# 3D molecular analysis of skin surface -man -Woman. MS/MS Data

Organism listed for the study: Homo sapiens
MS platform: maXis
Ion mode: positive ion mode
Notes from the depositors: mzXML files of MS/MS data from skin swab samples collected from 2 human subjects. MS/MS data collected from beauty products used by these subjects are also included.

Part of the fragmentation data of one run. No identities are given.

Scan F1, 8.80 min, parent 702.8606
158.9640, 232
159.0032, 173
226.9505, 999
350.7492, 162
361.3160, 180
362.9158, 245
363.9133, 180
365.1348, 619
366.1338, 232
393.3184, 169
430.9167, 321
566.8843, 557
634.8693, 370
699.1489, 200

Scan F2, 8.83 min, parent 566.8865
148.9043, 214
158.9625, 266
159.2019, 167
177.0466, 184
226.9526, 476
251.1677, 167
294.9445, 180
362.9325, 407
384.3804, 197
411.1412, 227
430.9129, 999
498.9000, 287
498.9520, 176
566.8791, 339

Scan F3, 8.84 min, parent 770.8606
226.9495, 999
227.9502, 205
292.9794, 237
294.9406, 297
362.9182, 474
430.9108, 218
498.8954, 353
566.8804, 293
566.8918, 214
634.8672, 641
669.8823, 302
702.8810, 256
753.6003, 335
759.6171, 251

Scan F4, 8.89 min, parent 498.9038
158.9605, 122
226.9491, 847
265.8607, 119
280.7052, 180
287.1005, 134
294.9365, 146
362.9251, 999
363.9321, 140
366.9989, 137
407.7651, 137
430.9088, 378
496.3045, 122
496.6548, 143
497.3959, 140

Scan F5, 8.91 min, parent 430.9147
158.9607, 152
185.8694, 92
226.9498, 999
227.0471, 74
227.9465, 120
294.9431, 155
296.8717, 152
348.0595, 148
350.3879, 99
361.3059, 134
362.9213, 85
363.9135, 117
365.1334, 275
429.3090, 230

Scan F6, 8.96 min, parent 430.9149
158.9684, 73
164.1723, 90
192.1107, 162
226.9514, 999
227.9543, 84
294.9266, 213
362.9256, 104
363.1170, 78
363.7582, 78
363.8645, 70
363.9405, 84
428.2330, 134
429.2846, 90
429.3210, 76

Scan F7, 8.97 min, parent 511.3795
128.9482, 190
176.8295, 186
193.0857, 182
195.9560, 210
208.0910, 178
226.9520, 295
244.9452, 222
302.0556, 218
306.8970, 166
307.1881, 449
409.1538, 158
444.8541, 174
509.3997, 170
511.3758, 999

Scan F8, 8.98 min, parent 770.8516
111.1166, 123
158.9603, 120
218.9237, 130
226.9504, 999
362.9217, 233
402.2187, 115
498.8975, 323
634.8755, 631
702.8458, 203
703.8573, 120
706.8711, 143
740.4236, 120
753.8832, 148
767.6019, 130

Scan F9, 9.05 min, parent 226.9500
91.0575, 99
114.9546, 176
135.1154, 179
137.0169, 146
141.0960, 128
142.9889, 117
158.9618, 999
184.9761, 176
209.1541, 102

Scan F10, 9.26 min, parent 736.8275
128.9568, 229
133.0229, 295
159.9657, 257
226.9464, 622
277.1879, 240
362.9243, 218
401.9378, 317
430.9129, 999
447.9056, 279
498.8880, 240
504.5276, 224
527.3845, 207
634.8605, 317
734.5779, 218

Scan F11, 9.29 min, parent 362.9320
90.9759, 110
135.0624, 113
158.9612, 687
161.0148, 118
189.1205, 102
192.9332, 105
226.9512, 999
227.9537, 181
228.9570, 97
262.7834, 152
294.9253, 121
297.2384, 113
361.1449, 102
361.2219, 105

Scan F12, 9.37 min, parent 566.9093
90.9784, 98
158.9659, 437
173.0761, 105
226.9500, 412
263.1336, 118
294.9492, 108
365.1488, 105
381.9641, 113
430.9149, 999
431.9296, 105
497.3857, 93
498.9025, 161
565.3475, 143
565.4073, 98

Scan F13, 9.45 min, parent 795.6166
226.9575, 616
498.8969, 671
530.9695, 589
583.0162, 657
592.8226, 589
605.0684, 575
740.9626, 890
749.8200, 849
773.3724, 602
781.8587, 725
782.7104, 630
792.6760, 698
793.2589, 999
793.4719, 671

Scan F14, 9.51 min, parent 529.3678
200.9494, 236
226.9498, 222
313.7934, 187
326.8879, 236
362.9306, 208
393.1366, 257
430.9075, 208
460.9744, 243
465.1847, 229
485.3560, 257
486.2115, 270
486.3457, 229
487.2258, 270
529.3629, 999

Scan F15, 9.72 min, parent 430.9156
147.8157, 73
158.9594, 86
198.9430, 78
208.0079, 110
225.8720, 99
226.9507, 999
227.0478, 95
227.9548, 106
231.1160, 78
294.9342, 97
320.9171, 78
362.9204, 242
365.1338, 82
369.1420, 110

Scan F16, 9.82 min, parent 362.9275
90.9743, 138
145.8454, 164
158.9628, 631
213.1229, 244
215.1617, 173
226.9499, 999
227.0583, 195
227.9570, 244
229.1595, 120
271.1811, 222
311.3275, 160
360.3237, 107
361.2159, 164
361.3634, 151

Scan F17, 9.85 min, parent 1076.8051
132.9862, 142
226.9532, 419
229.0472, 152
355.3750, 162
362.9243, 186
566.8875, 243
702.8693, 165
783.6298, 128
908.8607, 132
1056.2855, 138
1073.4973, 169
1074.1365, 128
1074.8020, 172
1076.7968, 999

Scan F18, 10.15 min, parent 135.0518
97.9878, 395
115.9643, 999
117.9581, 243
125.9527, 361
135.0554, 294
